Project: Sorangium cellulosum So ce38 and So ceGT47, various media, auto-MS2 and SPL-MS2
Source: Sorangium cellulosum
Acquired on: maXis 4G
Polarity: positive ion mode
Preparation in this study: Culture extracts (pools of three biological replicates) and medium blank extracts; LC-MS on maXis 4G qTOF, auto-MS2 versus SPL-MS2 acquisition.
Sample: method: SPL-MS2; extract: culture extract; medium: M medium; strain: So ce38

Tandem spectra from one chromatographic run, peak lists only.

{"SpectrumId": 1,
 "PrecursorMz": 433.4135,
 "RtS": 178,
 "mz": [166.0874, 181.0977, 206.0915, 209.0925, 223.1195, 226.1190, 227.1024, 228.1106, 240.1445, 251.1139, 252.1181, 263.1380, 268.1397, 269.1250, 270.1268, 286.1507, 287.1530, 288.1321, 305.1609, 370.1815, 374.1709, 397.7226, 399.1656, 416.1944],
 "intensity": [5, 4, 2, 12, 5, 3, 4, 2, 5, 11, 3, 2, 15, 9, 2, 100, 14, 3, 12, 2, 3, 2, 4, 3]}

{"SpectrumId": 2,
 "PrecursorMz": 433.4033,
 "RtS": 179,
 "mz": [166.0876, 181.0979, 206.0920, 208.1087, 209.0923, 210.0957, 223.1182, 226.1184, 227.1018, 240.1455, 251.1135, 252.0973, 262.1545, 263.1392, 268.1404, 269.1228, 269.1415, 286.1509, 287.1536, 288.1553, 305.1604, 306.1646, 374.1707, 399.1659],
 "intensity": [4, 6, 4, 2, 20, 2, 3, 5, 4, 9, 16, 5, 2, 4, 15, 4, 3, 100, 16, 3, 14, 3, 5, 4]}

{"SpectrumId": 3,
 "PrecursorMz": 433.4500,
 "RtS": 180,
 "mz": [166.0863, 181.0958, 206.0922, 209.0916, 223.1171, 226.1182, 227.1015, 240.1452, 251.1143, 252.0982, 252.1154, 263.1378, 268.1405, 269.1232, 269.1418, 286.1506, 287.1539, 288.1553, 305.1607, 306.1616, 373.1845, 374.1708, 406.2348],
 "intensity": [5, 5, 3, 15, 4, 5, 4, 7, 11, 3, 2, 3, 13, 7, 2, 100, 23, 3, 10, 2, 3, 2, 2]}

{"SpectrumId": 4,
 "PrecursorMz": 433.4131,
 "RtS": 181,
 "mz": [166.0865, 209.0912, 210.0935, 223.1189, 227.1018, 240.1438, 251.1146, 252.0974, 252.1166, 262.1490, 268.1400, 286.1508, 287.1539, 288.1372, 303.1820, 305.1614, 306.1590, 328.1692, 329.6815, 387.2108, 425.2780],
 "intensity": [6, 11, 6, 6, 4, 11, 16, 5, 4, 4, 9, 100, 18, 4, 5, 11, 5, 4, 5, 5, 4]}

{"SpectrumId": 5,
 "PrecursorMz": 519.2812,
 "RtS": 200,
 "mz": [171.1118, 197.1286, 213.1230, 225.1237, 232.1341, 243.1332, 244.1371, 249.1605, 269.1625, 277.1544, 278.1580, 279.1618, 310.1768, 352.7227, 362.1707, 375.2038, 407.2284, 517.2971, 519.2805],
 "intensity": [4, 28, 8, 7, 6, 70, 6, 11, 4, 100, 25, 4, 12, 4, 3, 3, 6, 3, 3]}

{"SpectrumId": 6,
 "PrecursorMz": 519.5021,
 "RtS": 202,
 "mz": [197.1291, 213.1216, 225.1246, 243.1336, 244.1350, 249.1594, 277.1539, 278.1578, 310.1757, 311.1251, 358.1690, 407.2271, 408.2307, 413.2516],
 "intensity": [14, 11, 7, 57, 11, 11, 100, 21, 30, 6, 6, 9, 5, 5]}

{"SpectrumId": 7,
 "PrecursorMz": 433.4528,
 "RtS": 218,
 "mz": [173.0920, 174.0955, 217.1339, 233.1645, 234.1664, 245.1270, 261.1593, 320.1598, 321.1612, 342.1896, 345.6964, 356.1993, 367.2044, 423.2229, 424.2440],
 "intensity": [100, 6, 6, 62, 10, 8, 7, 35, 7, 5, 7, 5, 6, 5, 6]}

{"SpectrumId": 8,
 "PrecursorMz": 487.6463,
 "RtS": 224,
 "mz": [166.0865, 211.1437, 212.1472, 226.1163, 231.1116, 232.1175, 237.1346, 259.1073, 263.1405, 277.1187, 278.1182, 297.1900, 325.1813, 337.6999, 350.6712, 359.6971, 379.2277, 404.2303, 406.7311, 431.2305, 458.2397, 469.7671, 485.2646, 485.3152],
 "intensity": [15, 100, 19, 9, 26, 4, 3, 4, 4, 37, 6, 3, 3, 4, 3, 6, 4, 3, 3, 4, 4, 4, 3, 4]}

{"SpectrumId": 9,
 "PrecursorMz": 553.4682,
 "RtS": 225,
 "mz": [166.0864, 167.0895, 186.0921, 231.1127, 232.1160, 249.1597, 259.1075, 277.1176, 277.1551, 278.1210, 278.1574, 279.1213, 348.1556, 551.2815],
 "intensity": [18, 4, 2, 60, 11, 3, 6, 100, 13, 18, 2, 2, 2, 2]}

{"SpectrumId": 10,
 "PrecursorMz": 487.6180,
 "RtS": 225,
 "mz": [166.0861, 167.0898, 186.0906, 211.1441, 212.1465, 213.1504, 231.1127, 232.1146, 249.1605, 259.1061, 268.1627, 277.1181, 277.1543, 278.1219, 278.1573, 285.1318, 310.1782, 485.2655],
 "intensity": [14, 3, 2, 100, 13, 6, 33, 5, 5, 3, 5, 48, 14, 7, 6, 3, 3, 2]}

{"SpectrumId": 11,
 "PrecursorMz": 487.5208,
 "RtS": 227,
 "mz": [166.0863, 211.1445, 212.1471, 231.1126, 232.1166, 249.1591, 277.1177, 277.1545, 278.1207, 278.1572],
 "intensity": [4, 100, 14, 13, 3, 8, 24, 41, 3, 6]}

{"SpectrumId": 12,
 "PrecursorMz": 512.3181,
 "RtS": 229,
 "mz": [211.1450, 213.1236, 271.1758, 303.1486, 388.2197, 455.7470, 465.2505, 483.2620, 497.2639, 512.3177],
 "intensity": [23, 17, 15, 7, 4, 5, 4, 6, 4, 100]}

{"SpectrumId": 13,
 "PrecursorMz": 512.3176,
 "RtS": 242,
 "mz": [175.1187, 187.1080, 197.1284, 245.1282, 267.1095, 268.1138, 271.1770, 286.1774, 348.1974, 412.2329, 489.2513, 490.2487, 512.3171],
 "intensity": [5, 4, 4, 21, 57, 11, 9, 4, 4, 3, 4, 5, 100]}

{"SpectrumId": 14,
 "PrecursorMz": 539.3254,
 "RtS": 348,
 "mz": [169.1341, 170.1386, 183.1143, 184.1157, 197.1286, 198.1329, 211.1081, 215.1392, 225.1226, 231.1705, 232.1746, 233.1638, 235.1087, 259.1443, 280.1689, 308.1602, 309.1646, 310.1635, 310.2131, 328.2229, 329.2249, 330.2278, 379.2335, 380.2330, 407.2284],
 "intensity": [34, 6, 9, 3, 50, 9, 4, 2, 3, 18, 4, 2, 4, 3, 3, 66, 10, 5, 6, 100, 20, 5, 10, 4, 8]}

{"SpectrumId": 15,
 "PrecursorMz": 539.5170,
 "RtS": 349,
 "mz": [169.1338, 170.1383, 183.1128, 197.1286, 198.1329, 199.1381, 211.1067, 215.1428, 225.1238, 231.1694, 234.1223, 280.1730, 283.1454, 308.1603, 309.1638, 310.1687, 310.2118, 328.2228, 329.2253, 346.1391, 379.2323, 380.2353, 407.2304, 429.2272, 430.2203, 500.8985, 501.5580, 501.8918, 511.8025, 536.2672],
 "intensity": [39, 4, 8, 45, 8, 3, 6, 2, 8, 22, 3, 2, 3, 51, 11, 3, 3, 100, 20, 3, 11, 3, 9, 3, 3, 4, 2, 4, 4, 3]}

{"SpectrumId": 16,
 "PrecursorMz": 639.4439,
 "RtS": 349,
 "mz": [169.1344, 185.1655, 187.1076, 197.1288, 198.1307, 199.1415, 213.1602, 231.1701, 268.2015, 296.1973, 297.1999, 310.2117, 311.2167, 314.2087, 328.2198, 330.2381, 381.2874, 395.2667, 409.2805, 410.2830, 427.2920, 428.2954, 429.2963, 508.3495, 509.3511, 526.3592, 636.3557],
 "intensity": [7, 4, 3, 54, 9, 5, 12, 18, 6, 45, 8, 15, 6, 4, 4, 9, 4, 3, 16, 6, 100, 23, 5, 7, 3, 5, 3]}

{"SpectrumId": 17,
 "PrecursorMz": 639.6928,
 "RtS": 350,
 "mz": [169.1338, 170.1366, 185.1659, 197.1288, 198.1304, 199.1447, 213.1596, 214.1627, 231.1703, 268.2037, 296.1965, 297.1996, 310.2118, 311.2158, 314.2091, 381.2854, 395.2659, 409.2805, 410.2840, 427.2914, 428.2948, 429.2963, 466.8430, 480.3571, 487.2165, 502.5546, 502.8837, 506.2246, 506.5515, 506.8871, 507.2217, 508.3483, 526.3609, 539.3242, 592.2932, 613.3018],
 "intensity": [11, 3, 7, 51, 4, 5, 18, 4, 20, 3, 47, 8, 20, 4, 3, 3, 3, 19, 4, 100, 27, 4, 3, 4, 3, 2, 3, 3, 3, 3, 5, 9, 4, 2, 2, 3]}

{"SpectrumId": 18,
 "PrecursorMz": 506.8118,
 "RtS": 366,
 "mz": [169.1349, 185.0921, 189.0878, 198.1124, 212.1033, 212.1398, 215.9981, 217.0819, 217.9949, 229.0810, 230.1134, 235.1075, 243.9921, 245.9912, 247.0931, 262.0018, 263.9994, 283.9876, 284.1248, 285.9843, 286.1029, 297.1918, 299.1345, 303.0099, 312.1185, 316.1618, 317.1452, 330.1310, 387.1520, 398.2375, 425.2861, 426.2869, 427.2301, 428.2169, 445.2399, 446.2416],
 "intensity": [21, 29, 32, 30, 56, 56, 97, 87, 66, 21, 41, 100, 37, 21, 26, 35, 20, 50, 22, 34, 49, 19, 19, 21, 29, 22, 44, 25, 28, 33, 60, 33, 43, 29, 63, 35]}

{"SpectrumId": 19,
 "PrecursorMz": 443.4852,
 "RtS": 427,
 "mz": [187.1076, 188.1106, 219.1499, 227.0665, 230.1163, 233.1633, 247.1444, 261.1595, 262.1638, 294.1438, 312.1555, 313.1586, 340.1497, 341.1523, 360.2277, 376.1878],
 "intensity": [100, 25, 43, 25, 11, 22, 37, 38, 12, 20, 90, 18, 75, 31, 29, 13]}

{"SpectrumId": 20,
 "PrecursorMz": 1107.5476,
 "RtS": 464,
 "mz": [161.0815, 161.1180, 162.0852, 162.1204, 215.0889, 225.1143, 239.0896, 253.1073, 253.1423, 254.1474, 257.1006, 271.1173, 272.1202, 289.1274, 303.1406, 307.1391, 308.1414, 321.1544, 321.1902, 322.1597, 322.1944, 323.1609, 417.1723, 431.1901, 449.1987, 467.2151, 481.2227, 482.2279, 607.7797, 787.3958, 919.4329, 939.7609, 1107.5464],
 "intensity": [6, 16, 5, 5, 4, 5, 8, 26, 4, 4, 7, 56, 9, 26, 6, 30, 6, 100, 37, 16, 8, 4, 6, 16, 4, 4, 4, 5, 4, 4, 5, 4, 9]}

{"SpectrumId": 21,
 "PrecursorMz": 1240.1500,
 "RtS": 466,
 "mz": [161.0818, 161.1178, 239.0918, 243.0864, 245.1011, 253.1073, 257.1015, 261.0974, 271.1176, 272.1210, 275.1128, 289.1281, 290.1297, 293.1225, 303.1440, 307.1386, 308.1417, 321.1548, 321.1905, 322.1579, 322.1940, 323.1599, 399.1649, 403.1594, 417.1757, 431.1911, 432.1933, 439.1808, 440.1838, 453.1965, 467.2116, 468.2164, 481.2283, 481.2630, 599.2516, 627.2845],
 "intensity": [3, 6, 4, 7, 5, 14, 10, 4, 45, 6, 7, 12, 3, 6, 5, 28, 4, 100, 28, 22, 5, 3, 3, 4, 4, 10, 3, 22, 5, 4, 11, 3, 7, 5, 4, 4]}

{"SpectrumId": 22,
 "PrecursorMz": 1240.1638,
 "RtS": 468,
 "mz": [161.0816, 161.1169, 225.0760, 239.0922, 243.0858, 245.1023, 253.1074, 257.1018, 261.0964, 271.1176, 272.1204, 275.1123, 289.1274, 293.1232, 303.1432, 307.1387, 308.1423, 321.1543, 321.1902, 322.1566, 322.1934, 385.1475, 403.1595, 413.1802, 417.1771, 431.1916, 439.1809, 440.1839, 449.2007, 453.1957, 467.2111, 468.2151, 481.2267, 481.2613, 599.2543, 627.2846],
 "intensity": [5, 4, 4, 3, 6, 7, 15, 9, 5, 37, 8, 5, 11, 6, 5, 25, 5, 100, 33, 16, 6, 3, 4, 4, 5, 12, 22, 5, 3, 4, 12, 3, 6, 6, 4, 5]}

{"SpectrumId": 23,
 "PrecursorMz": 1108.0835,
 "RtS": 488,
 "mz": [161.0809, 161.1187, 209.0804, 239.0922, 245.1014, 253.1071, 253.1424, 254.1113, 257.1028, 271.1173, 272.1206, 275.1081, 285.1339, 289.1276, 290.1307, 303.1443, 307.1380, 307.1742, 308.1420, 321.1543, 321.1909, 322.1578, 322.1935, 323.1602, 399.1652, 413.1776, 413.2131, 417.1760, 431.1884, 432.1934, 467.2122, 481.2295, 481.2616, 482.2289, 482.2665, 869.3788],
 "intensity": [8, 6, 2, 4, 7, 15, 5, 3, 8, 44, 8, 2, 3, 17, 3, 7, 29, 3, 4, 100, 38, 19, 8, 2, 6, 3, 3, 2, 10, 3, 8, 3, 2, 2, 2, 3]}

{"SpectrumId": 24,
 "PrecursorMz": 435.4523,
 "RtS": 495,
 "mz": [159.0928, 169.1023, 170.0620, 199.0847, 207.1156, 210.0859, 217.1021, 227.0816, 235.1112, 245.0952, 263.1063, 280.1333, 281.1174, 328.1292, 345.1562, 426.1876],
 "intensity": [48, 48, 73, 63, 38, 46, 36, 46, 65, 83, 78, 50, 63, 70, 100, 43]}

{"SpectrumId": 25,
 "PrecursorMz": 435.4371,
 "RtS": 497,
 "mz": [159.0929, 170.0600, 195.0424, 199.0843, 217.0999, 221.0566, 224.1442, 226.0841, 227.0806, 245.0568, 245.0973, 252.1380, 258.1261, 262.1216, 263.1067, 280.1327, 328.1284, 345.1520, 426.1925, 428.1888],
 "intensity": [43, 56, 56, 42, 36, 50, 37, 43, 92, 92, 83, 67, 59, 43, 100, 43, 57, 52, 55, 39]}

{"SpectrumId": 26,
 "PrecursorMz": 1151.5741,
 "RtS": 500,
 "mz": [171.1386, 177.0759, 189.1486, 271.1193, 287.1126, 321.1546, 322.1566, 329.1989, 337.1502, 347.2073, 365.2164, 366.2186, 417.1791, 426.1864, 435.1951, 435.6953, 436.2040, 471.1584, 655.3605, 851.3704, 869.3835, 870.3887, 871.3894, 887.3929, 914.3544, 915.3497, 1121.5454, 1151.5710],
 "intensity": [5, 17, 8, 9, 8, 23, 6, 5, 6, 10, 38, 10, 8, 5, 29, 20, 7, 7, 6, 5, 100, 59, 18, 6, 7, 4, 5, 5]}

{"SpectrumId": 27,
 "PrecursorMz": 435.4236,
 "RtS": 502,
 "mz": [159.0931, 169.1021, 170.0601, 187.0865, 198.0862, 199.0862, 221.0569, 224.0681, 227.0814, 230.1089, 245.0562, 245.0967, 253.1207, 262.1199, 263.1060, 280.1322, 287.1272, 295.1275, 328.1310, 330.1436, 345.1544, 346.1595, 401.1497, 402.1533, 426.1867, 426.6907],
 "intensity": [59, 43, 37, 44, 36, 77, 40, 39, 100, 43, 67, 59, 35, 93, 44, 43, 41, 43, 50, 41, 67, 39, 45, 33, 50, 48]}

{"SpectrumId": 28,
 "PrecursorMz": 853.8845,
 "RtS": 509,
 "mz": [210.0866, 247.1111, 258.1241, 315.1466, 385.1530, 396.1653, 403.1625, 416.1934, 420.1904, 433.2190, 438.2011, 458.2255, 474.2009, 503.2300, 521.2386, 539.2490, 560.2503, 561.2531, 578.2596, 579.2613, 596.2703, 610.2854, 631.2870, 649.2971, 669.3333, 715.3480, 764.3335, 782.3482, 807.3763, 817.3660, 818.3632, 819.3686, 825.3871, 835.3762, 836.3774, 837.3828],
 "intensity": [6, 7, 9, 7, 6, 6, 8, 12, 10, 15, 8, 6, 8, 6, 10, 8, 19, 12, 23, 10, 14, 6, 6, 6, 8, 10, 12, 6, 10, 14, 7, 6, 7, 100, 49, 14]}

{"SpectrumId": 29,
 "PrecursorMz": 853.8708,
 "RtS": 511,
 "mz": [258.1235, 264.0990, 315.1447, 394.2113, 396.1651, 403.1655, 416.1955, 420.1892, 427.7012, 433.2205, 438.2030, 439.2067, 458.2265, 503.2299, 521.2397, 539.2466, 560.2475, 561.2529, 578.2593, 579.2607, 596.2708, 597.2742, 649.2941, 650.2951, 667.3035, 669.3408, 684.2769, 715.3414, 764.3434, 807.3809, 817.3627, 818.3665, 825.3945, 835.3757, 836.3804, 837.3811],
 "intensity": [15, 5, 7, 5, 5, 9, 6, 14, 6, 9, 10, 7, 5, 7, 10, 8, 19, 6, 32, 14, 22, 7, 14, 5, 9, 6, 6, 10, 6, 6, 19, 14, 5, 100, 57, 15]}

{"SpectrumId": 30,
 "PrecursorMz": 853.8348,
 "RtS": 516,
 "mz": [210.0872, 247.1117, 258.1240, 264.0994, 315.1445, 403.1652, 416.1929, 420.1915, 433.2188, 438.2022, 458.2281, 474.2028, 521.2386, 539.2498, 560.2490, 561.2524, 578.2601, 579.2611, 596.2706, 597.2748, 649.2949, 650.2987, 667.3083, 669.3363, 706.3164, 715.3414, 764.3399, 782.3480, 807.3796, 809.3964, 817.3652, 818.3667, 825.3933, 835.3771, 836.3797, 837.3820],
 "intensity": [4, 6, 14, 5, 7, 6, 6, 8, 8, 7, 4, 5, 7, 6, 12, 6, 28, 12, 13, 6, 8, 4, 5, 4, 4, 8, 6, 4, 5, 3, 16, 9, 3, 100, 49, 12]}

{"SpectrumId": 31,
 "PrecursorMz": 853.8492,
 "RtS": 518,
 "mz": [210.0882, 224.1429, 230.1300, 247.1116, 258.1238, 315.1451, 403.1649, 416.1908, 420.1931, 433.2189, 438.2027, 503.2260, 521.2383, 539.2487, 560.2519, 561.2487, 578.2593, 579.2638, 596.2692, 597.2718, 649.2974, 650.2987, 667.3043, 669.3390, 697.3341, 706.3168, 715.3444, 716.3444, 764.3402, 807.3787, 817.3669, 818.3655, 825.3924, 835.3756, 836.3803, 837.3802],
 "intensity": [6, 4, 4, 7, 11, 11, 6, 5, 6, 9, 7, 6, 8, 6, 10, 8, 28, 13, 14, 6, 5, 4, 7, 6, 4, 7, 8, 6, 7, 8, 15, 9, 7, 100, 53, 15]}

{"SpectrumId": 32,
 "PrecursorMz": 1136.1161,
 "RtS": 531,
 "mz": [161.0818, 171.1383, 172.1421, 189.1488, 190.1514, 239.0910, 245.1020, 253.1065, 254.1096, 257.1022, 259.1164, 271.1176, 272.1210, 281.1740, 285.1328, 289.1281, 290.1307, 303.1435, 307.1388, 308.1419, 321.1548, 322.1585, 323.1619, 335.2059, 349.2220, 350.2242, 381.1534, 399.1630, 413.1807, 414.1852, 417.1737, 431.1890, 432.1935, 449.1974, 467.2112, 481.2264],
 "intensity": [6, 27, 3, 26, 4, 5, 7, 19, 4, 7, 3, 59, 10, 9, 4, 25, 3, 10, 28, 4, 100, 22, 3, 7, 41, 5, 3, 4, 3, 3, 3, 11, 3, 3, 10, 5]}

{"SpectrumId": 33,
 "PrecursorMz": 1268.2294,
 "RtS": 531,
 "mz": [161.0818, 171.1384, 189.1484, 225.0759, 239.0912, 243.0864, 245.1017, 253.1070, 257.1020, 261.0963, 271.1178, 272.1201, 275.1122, 281.1736, 289.1284, 293.1226, 303.1434, 307.1387, 308.1422, 321.1547, 322.1576, 323.1603, 335.2057, 349.2222, 350.2250, 403.1596, 417.1749, 431.1902, 432.1933, 439.1811, 440.1835, 453.1967, 467.2112, 481.2270, 509.2951, 599.2533],
 "intensity": [4, 12, 11, 5, 6, 6, 5, 12, 9, 3, 45, 7, 8, 7, 14, 7, 5, 26, 4, 100, 19, 4, 4, 36, 7, 5, 5, 12, 3, 24, 6, 5, 13, 5, 6, 5]}

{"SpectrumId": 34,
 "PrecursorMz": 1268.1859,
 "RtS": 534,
 "mz": [171.1384, 189.1489, 225.0757, 239.0914, 243.0861, 245.1018, 253.1068, 257.1013, 261.0962, 271.1175, 272.1210, 275.1121, 281.1742, 289.1278, 293.1228, 303.1435, 307.1387, 308.1417, 321.1548, 322.1576, 335.2057, 349.2221, 350.2249, 399.1644, 403.1587, 417.1740, 431.1906, 439.1806, 440.1834, 453.1962, 467.2116, 468.2137, 481.2269, 509.2946, 599.2520, 627.2853],
 "intensity": [10, 8, 3, 4, 4, 5, 11, 9, 3, 36, 5, 5, 4, 11, 6, 4, 22, 3, 100, 15, 4, 35, 6, 3, 4, 3, 9, 20, 5, 4, 11, 3, 6, 4, 4, 3]}

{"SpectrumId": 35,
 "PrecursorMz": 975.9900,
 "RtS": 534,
 "mz": [161.0812, 171.1385, 172.1400, 189.1483, 193.0871, 209.0794, 215.0901, 217.1061, 239.0910, 245.1011, 253.1069, 257.1009, 271.1176, 272.1198, 273.1266, 275.1113, 281.1735, 285.1323, 289.1284, 290.1306, 303.1426, 307.1387, 308.1431, 321.1541, 322.1579, 335.2057, 349.2215, 350.2241, 381.1540, 399.1657, 417.1756, 431.1894, 432.1931, 439.1824, 453.1944, 467.2100],
 "intensity": [10, 41, 8, 18, 4, 5, 5, 5, 16, 13, 29, 17, 69, 13, 5, 5, 10, 4, 27, 6, 6, 38, 6, 100, 14, 6, 40, 5, 5, 6, 6, 12, 4, 13, 4, 10]}

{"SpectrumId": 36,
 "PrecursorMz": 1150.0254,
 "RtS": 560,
 "mz": [161.0818, 171.1385, 172.1415, 189.1485, 253.1069, 271.1173, 272.1203, 281.1745, 285.1341, 289.1278, 303.1445, 307.1390, 321.1541, 322.1575, 323.1592, 349.2220, 350.2252, 413.1794, 431.1920, 481.2273, 482.2313, 509.2957],
 "intensity": [4, 19, 3, 17, 4, 21, 3, 8, 3, 6, 4, 2, 100, 14, 3, 32, 7, 2, 2, 4, 2, 3]}

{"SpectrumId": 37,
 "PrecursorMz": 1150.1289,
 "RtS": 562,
 "mz": [161.0810, 171.1384, 172.1413, 189.1486, 253.1068, 271.1170, 272.1208, 281.1745, 285.1332, 289.1282, 303.1433, 321.1547, 322.1573, 323.1584, 349.2223, 350.2249, 413.1790, 431.1882, 481.2273, 509.2956],
 "intensity": [3, 18, 2, 9, 4, 17, 2, 5, 3, 4, 6, 100, 14, 3, 29, 6, 2, 2, 5, 2]}

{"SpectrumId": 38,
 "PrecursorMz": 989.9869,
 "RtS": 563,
 "mz": [153.1273, 161.0804, 171.1381, 172.1406, 189.1489, 217.1079, 227.0907, 229.1077, 253.1091, 271.1171, 272.1203, 281.1743, 285.1335, 289.1293, 299.1843, 303.1441, 321.1540, 322.1575, 331.2125, 349.2218, 350.2260, 351.2258, 413.1809, 414.1878, 441.2498],
 "intensity": [3, 5, 33, 5, 12, 4, 2, 3, 3, 27, 3, 6, 5, 8, 3, 8, 100, 17, 4, 40, 5, 4, 4, 2, 2]}

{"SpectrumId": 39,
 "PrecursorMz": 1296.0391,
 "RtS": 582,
 "mz": [171.1385, 189.1468, 253.1065, 254.1110, 257.1034, 271.1167, 272.1216, 281.1754, 288.2889, 289.1286, 307.1368, 321.1542, 322.1563, 323.1529, 335.2057, 349.2222, 350.2287, 431.1905, 441.2469, 449.1875, 463.2179, 467.2120, 481.2267, 509.2929, 510.2966, 669.3676, 817.5966, 862.3931, 869.8834, 901.6080, 990.5112, 1149.5972, 1221.9918],
 "intensity": [16, 12, 12, 5, 8, 34, 9, 5, 8, 14, 23, 100, 21, 5, 7, 39, 15, 10, 5, 6, 5, 20, 11, 9, 5, 5, 6, 6, 5, 12, 6, 10, 7]}

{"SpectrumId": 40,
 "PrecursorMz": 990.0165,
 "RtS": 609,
 "mz": [161.0803, 171.1382, 172.1407, 189.1498, 190.1529, 217.1071, 227.0932, 253.1057, 271.1174, 272.1195, 281.1750, 285.1344, 289.1268, 303.1422, 321.1540, 322.1579, 323.1553, 331.2137, 349.2210, 350.2236, 413.1805, 414.1828, 481.2325, 669.3674, 829.4406, 830.4410, 869.8869],
 "intensity": [8, 44, 4, 22, 4, 5, 4, 4, 28, 5, 11, 4, 7, 8, 100, 22, 4, 5, 26, 7, 6, 3, 4, 6, 6, 2, 5]}
